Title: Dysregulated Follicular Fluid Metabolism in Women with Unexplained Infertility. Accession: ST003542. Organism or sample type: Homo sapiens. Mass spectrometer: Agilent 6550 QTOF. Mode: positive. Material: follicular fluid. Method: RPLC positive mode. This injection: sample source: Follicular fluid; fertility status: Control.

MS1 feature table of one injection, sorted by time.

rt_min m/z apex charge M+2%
1.61 173.009 8.1e2 - -
1.61 155.036 7.3e2 - -
1.67 231.070 3.1e4 1 -
1.67 169.094 7.5e3 - -
1.67 270.164 4.3e3 - -
1.67 247.042 3.3e3 - -
1.67 225.057 3.3e3 - -
1.67 283.009 2.9e3 - -
1.67 271.057 2.3e3 - -
1.67 439.148 2.1e3 - -
1.67 329.034 1.8e3 - -
1.67 172.072 1.7e3 - -
1.67 417.165 1.7e3 - -
1.67 345.002 1.7e3 - -
1.67 366.983 1.4e3 - -
1.67 323.018 1.4e3 - -
1.67 433.132 1.4e3 - -
1.67 351.016 1.4e3 - -
1.73 193.151 4.5e3 - -
1.73 243.180 4.3e3 - -
1.73 249.188 3.7e3 - -
1.73 283.093 2.0e3 - -
1.73 391.214 1.9e3 - -
1.73 261.027 1.3e3 - -
1.73 285.006 1.2e3 - -
1.73 163.033 1.2e3 - -
1.73 172.003 1.1e3 - -
1.73 279.187 8.9e2 - -
1.80 140.066 1.8e4 1 -
1.80 257.145 6.9e3 - -
1.80 119.026 4.8e3 - -
1.80 230.172 1.9e3 - -
1.80 156.037 1.7e3 - -
1.80 150.940 1.0e3 - -
1.80 141.049 7.5e2 - -
1.85 235.162 2.3e4 1 -
1.85 138.089 2.6e3 - -
1.85 246.177 2.4e3 - -
1.85 200.127 1.6e3 - -
1.85 294.210 1.3e3 - -
1.85 103.954 1.3e3 - -
1.93 174.111 3.7e3 - -
1.93 418.199 1.2e3 - -
1.93 146.978 8.1e2 - -
1.99 280.088 3.1e4 1 2
1.99 184.070 5.8e3 - -
1.99 221.016 2.9e3 - -
1.99 338.046 2.5e3 - -
1.99 342.058 1.9e3 - -
1.99 344.261 1.6e3 - -
1.99 332.030 1.5e3 - -
1.99 148.530 1.4e3 - -
1.99 400.037 1.2e3 - -
1.99 419.270 1.2e3 - -
1.99 302.071 1.0e3 - -
1.99 378.051 8.2e2 - -
1.99 238.029 6.6e2 - -
1.99 261.188 5.6e2 - -
2.06 177.132 5.1e3 - -
2.06 175.015 1.5e3 - -
2.06 173.047 1.2e3 - -
2.06 158.077 1.1e3 - -
2.06 334.026 8.5e2 - -
2.13 188.124 8.7e3 - -
2.13 314.178 6.0e3 1 -
2.13 399.164 4.2e3 1 -
2.13 336.160 3.6e3 - -
2.13 259.209 2.9e3 - -
2.13 385.094 2.0e3 1 -
2.13 166.119 1.4e3 - -
2.13 123.042 1.3e3 - -
2.13 185.035 1.3e3 - -
2.13 224.126 1.1e3 - -
2.13 385.009 7.9e2 - -
2.13 221.115 7.8e2 - -
2.13 330.244 7.2e2 - -
2.21 338.188 6.6e3 1 -
2.21 363.158 6.2e3 1 -
2.21 202.062 5.6e3 - -
2.21 136.063 5.4e3 - -
2.21 188.173 4.5e3 - -
2.21 115.031 4.5e3 - -
2.21 273.098 3.8e3 - -
2.21 236.146 3.2e3 - -
2.21 162.051 1.8e3 - -
2.21 233.096 1.8e3 - -
2.21 286.125 1.4e3 - -
2.21 179.002 1.3e3 - -
2.21 358.276 1.3e3 - -
2.21 305.123 1.2e3 - -
2.21 332.144 1.1e3 - -
2.21 133.131 1.1e3 - -
2.21 244.153 9.2e2 - -
2.21 374.207 8.8e2 - -
2.21 333.020 8.1e2 - -
2.21 212.129 7.4e2 - -
2.21 332.987 7.4e2 - -
2.21 255.117 7.3e2 - -
2.21 291.004 7.1e2 - -
2.21 394.977 5.7e2 - -
2.21 273.186 5.4e2 - -
2.26 301.122 2.3e4 1 -
2.26 184.142 1.3e4 1 -
2.26 195.085 1.1e4 - -
2.26 245.125 9.0e3 1 -
2.26 287.240 4.7e3 1 -
2.26 196.102 2.8e3 - -
2.26 180.100 1.8e3 - -
2.26 264.152 1.6e3 - -
2.26 192.156 1.5e3 - -
2.26 135.051 1.5e3 - -
2.26 319.132 1.3e3 - -
2.26 122.093 1.2e3 - -
2.26 213.117 1.2e3 - -
2.26 239.048 1.1e3 - -
2.26 189.157 1.1e3 - -
2.26 128.998 1.0e3 - -
2.26 341.176 9.0e2 - -
2.26 281.142 7.0e2 - -
2.26 256.072 6.8e2 - -
2.26 191.937 6.7e2 - -
2.31 275.106 1.9e4 1 -
2.31 153.064 1.5e4 - -
2.31 143.081 9.7e3 - -
2.31 254.146 2.8e3 - -
2.31 194.079 2.4e3 - -
2.31 228.120 2.3e3 - -
2.31 255.044 2.0e3 - -
2.31 153.088 2.0e3 - -
2.31 327.053 1.4e3 - -
2.31 168.063 1.4e3 - -
2.31 274.174 1.2e3 - -
2.31 127.083 1.1e3 - -
2.31 240.176 9.7e2 - -
2.31 290.152 8.2e2 - -
2.31 133.983 7.9e2 - -
2.31 149.067 7.8e2 - -
2.31 238.160 6.9e2 - -
2.31 423.157 6.4e2 - -
2.31 299.148 6.0e2 - -
2.37 136.038 8.0e3 1 -
2.37 154.048 7.1e3 - -
2.37 139.083 5.2e3 - -
2.37 142.120 4.2e3 - -
2.37 174.147 3.9e3 - -
2.37 233.075 2.3e3 - -
2.37 168.100 1.2e3 - -
2.37 313.156 1.2e3 - -
2.37 150.110 1.1e3 - -
2.37 194.969 1.1e3 - -
2.37 164.072 9.7e2 - -
2.37 250.161 9.3e2 - -
2.37 284.291 8.9e2 - -
2.37 103.037 6.8e2 - -
2.37 220.150 6.6e2 - -
2.37 333.145 6.1e2 - -
2.43 407.183 2.0e4 1 6
2.43 145.047 1.8e4 - -
2.43 218.172 1.0e4 1 -
2.43 198.999 4.0e3 - -
2.43 196.122 3.6e3 - -
2.43 152.116 3.2e3 - -
2.43 108.044 2.7e3 - -
2.43 225.108 1.3e3 - -
2.43 101.059 1.2e3 - -
2.43 244.110 9.3e2 - -
2.43 324.197 9.3e2 - -
2.43 402.228 8.4e2 - -
2.43 210.111 8.4e2 - -
2.43 317.096 8.4e2 - -
2.43 333.269 7.4e2 - -
2.43 213.069 7.2e2 - -
2.43 291.081 7.0e2 - -
2.43 230.098 7.0e2 - -
2.43 161.054 6.0e2 - -
2.43 268.102 5.9e2 - -
2.50 118.121 1.9e4 1 -
2.50 114.089 1.2e4 1 -
2.50 127.555 2.5e3 - -
2.50 214.151 2.2e3 - -
2.50 177.109 1.8e3 - -
2.50 277.064 1.3e3 - -
2.50 190.141 1.3e3 - -
2.50 271.234 1.1e3 - -
2.50 274.980 1.0e3 - -
2.50 184.098 9.9e2 - -
2.50 150.088 9.6e2 - -
2.50 171.107 9.2e2 - -
2.50 225.062 8.4e2 - -
2.50 234.158 8.1e2 - -
2.50 189.033 8.0e2 - -
2.50 155.972 7.0e2 - -
2.50 249.032 7.0e2 - -
2.50 167.031 6.3e2 - -
2.50 105.952 6.2e2 - -
2.58 155.116 7.3e3 - -
2.58 197.003 5.4e3 - -
2.58 286.172 4.8e3 1 -
2.58 100.111 2.6e3 - -
2.58 154.084 2.3e3 - -
